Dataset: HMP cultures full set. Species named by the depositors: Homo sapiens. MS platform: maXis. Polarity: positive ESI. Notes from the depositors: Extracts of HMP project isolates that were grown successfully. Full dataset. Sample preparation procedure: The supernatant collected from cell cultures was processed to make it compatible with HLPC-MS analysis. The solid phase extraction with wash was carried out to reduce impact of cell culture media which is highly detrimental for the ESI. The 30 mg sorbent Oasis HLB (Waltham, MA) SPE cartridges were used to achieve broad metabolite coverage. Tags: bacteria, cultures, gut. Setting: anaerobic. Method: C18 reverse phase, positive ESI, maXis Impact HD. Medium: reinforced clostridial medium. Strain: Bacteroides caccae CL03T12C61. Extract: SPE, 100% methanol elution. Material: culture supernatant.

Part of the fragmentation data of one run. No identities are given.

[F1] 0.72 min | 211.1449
86.0975, 13
98.0608, 7
114.0536, 4
122.0991, 4
125.0674, 3
141.1040, 4
154.0758, 5
182.0900, 3
183.1560, 10
211.1455, 100

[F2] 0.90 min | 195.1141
86.1000, 1
98.0597, 14
120.0776, 3
129.0933, 1
135.0237, 1
154.0778, 1
157.1136, 1
176.0721, 1
177.0405, 1
195.1141, 100

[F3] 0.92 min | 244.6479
84.0798, 7
86.0582, 8
98.0586, 7
116.0673, 6
141.0649, 23
154.0792, 6
169.0783, 6
169.0964, 8
193.1394, 6
197.0917, 100

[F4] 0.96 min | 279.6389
82.0630, 7
120.0822, 21
136.0757, 100
137.0807, 7
166.0883, 12
182.0805, 14
197.1040, 18
214.1288, 27
257.1386, 9
268.1457, 10

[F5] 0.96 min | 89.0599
85.5184, 7
86.0058, 6
87.0043, 12
89.0595, 100

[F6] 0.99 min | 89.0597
79.0187, 23
87.0048, 8
89.0599, 100

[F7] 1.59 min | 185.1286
84.0677, 6
84.0786, 5
86.0967, 30
114.0908, 8
129.1014, 6
140.1056, 28
157.1354, 10
162.0091, 6
164.0889, 6
185.1303, 100

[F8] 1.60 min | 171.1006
105.0666, 7
108.0532, 6
110.0976, 4
155.0979, 3
171.1017, 100

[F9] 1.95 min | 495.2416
86.0946, 4
120.0814, 4
127.0871, 5
136.0746, 6
155.0820, 7
230.1158, 20
231.1129, 7
259.1162, 100
260.1166, 11
268.1670, 5

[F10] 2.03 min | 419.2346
127.0860, 51
136.0757, 44
155.0805, 40
187.1076, 100
197.0988, 66
201.0834, 35
244.1309, 95
265.1270, 51
274.1528, 46
283.1592, 37

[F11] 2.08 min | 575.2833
110.0694, 38
120.0833, 45
213.1264, 33
216.1193, 28
217.1199, 31
245.1286, 29
314.1726, 100
331.1591, 34
428.2141, 47
575.2872, 92

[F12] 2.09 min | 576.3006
110.0727, 31
245.1326, 32
266.1263, 37
314.1708, 100
331.1625, 55
350.1351, 38
376.1946, 40
419.7152, 34
428.2174, 70
576.2932, 91

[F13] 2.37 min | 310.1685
104.0526, 72
120.0818, 15
129.1007, 11
130.0857, 10
147.1136, 23
217.1388, 10
226.1558, 10
244.1661, 100
245.1302, 12
245.1672, 21

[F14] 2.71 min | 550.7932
136.0762, 21
155.0822, 12
213.0880, 8
217.1344, 10
230.1145, 100
231.1168, 9
235.1450, 15
263.1398, 8
337.2246, 11
365.2193, 18

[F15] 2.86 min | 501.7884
86.0973, 81
120.0794, 24
136.0780, 75
155.0799, 23
185.1656, 92
213.1600, 36
217.1346, 41
229.1566, 100
286.1788, 29
383.2307, 85

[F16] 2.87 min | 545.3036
86.0971, 55
116.0717, 29
136.0775, 35
155.0839, 25
173.1295, 97
201.1263, 47
229.1552, 100
286.1771, 24
300.1895, 42
383.2295, 75

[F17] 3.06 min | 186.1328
75.0253, 11
86.0935, 8
145.1021, 14
145.9310, 11
152.0680, 8
161.0682, 12
163.1161, 100
181.1263, 29
184.0866, 12
186.1310, 10

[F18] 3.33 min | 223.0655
149.9785, 31
153.0758, 40
176.0580, 34
180.9799, 30
199.9952, 29
201.9294, 27
209.0171, 100
210.0120, 33
217.9756, 31
223.0661, 84

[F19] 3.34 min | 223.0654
84.9617, 24
128.9849, 25
135.0516, 25
137.0778, 23
141.0673, 28
150.0036, 32
166.0800, 36
191.0003, 40
207.0378, 49
223.0679, 100

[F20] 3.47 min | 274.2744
112.9915, 4
169.0141, 3
231.0135, 3
251.1110, 3
254.1581, 5
254.2400, 4
255.2571, 5
258.2644, 4
272.2569, 5
274.2759, 100

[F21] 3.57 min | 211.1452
86.0978, 19
98.0445, 3
98.0604, 4
125.9872, 3
138.1233, 7
141.1347, 3
154.0729, 10
155.1514, 4
183.1483, 8
211.1454, 100

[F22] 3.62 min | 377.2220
112.0040, 10
177.0090, 8
193.1358, 7
227.0995, 7
313.0985, 12
327.0230, 11
331.1257, 13
357.2743, 7
375.2046, 15
377.2200, 100

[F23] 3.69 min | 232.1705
86.0615, 4
91.0550, 5
94.0700, 4
105.0710, 4
119.0874, 17
120.0707, 5
126.0975, 4
133.0906, 5
190.0023, 5
232.1720, 100

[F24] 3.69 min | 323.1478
83.0857, 8
129.0820, 7
143.1187, 7
169.0459, 8
186.1435, 10
253.8883, 6
275.9550, 11
282.1445, 10
317.1594, 9
323.1473, 100

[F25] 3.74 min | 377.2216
83.0474, 9
101.9655, 11
145.1014, 13
197.0044, 9
296.1077, 9
321.0515, 11
331.0979, 9
331.1241, 12
332.2196, 10
377.2218, 100

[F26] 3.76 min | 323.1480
170.9004, 4
228.9774, 4
249.0863, 6
251.1275, 5
290.1146, 5
306.1893, 4
317.1086, 13
318.1470, 4
321.1592, 4
323.1462, 100

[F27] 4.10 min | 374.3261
195.0136, 4
198.9881, 3
202.0621, 3
255.2335, 100
256.0930, 2
256.2329, 17
269.1262, 2
312.0493, 3
313.2081, 3
374.3293, 71

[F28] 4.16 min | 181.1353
122.0400, 11
131.9776, 10
139.0513, 10
143.0906, 9
148.9793, 8
153.1387, 100
154.1453, 11
163.0887, 13
176.9800, 12
181.1334, 54

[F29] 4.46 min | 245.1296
98.9774, 13
153.0632, 11
155.0786, 8
159.0548, 12
173.0081, 14
201.0073, 9
217.1366, 8
218.1540, 14
234.0814, 15
245.1282, 100

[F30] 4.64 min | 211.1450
86.0970, 20
87.1028, 3
98.0576, 5
114.0887, 3
154.0701, 9
155.0773, 3
159.0119, 3
168.1361, 3
183.1514, 5
211.1456, 100
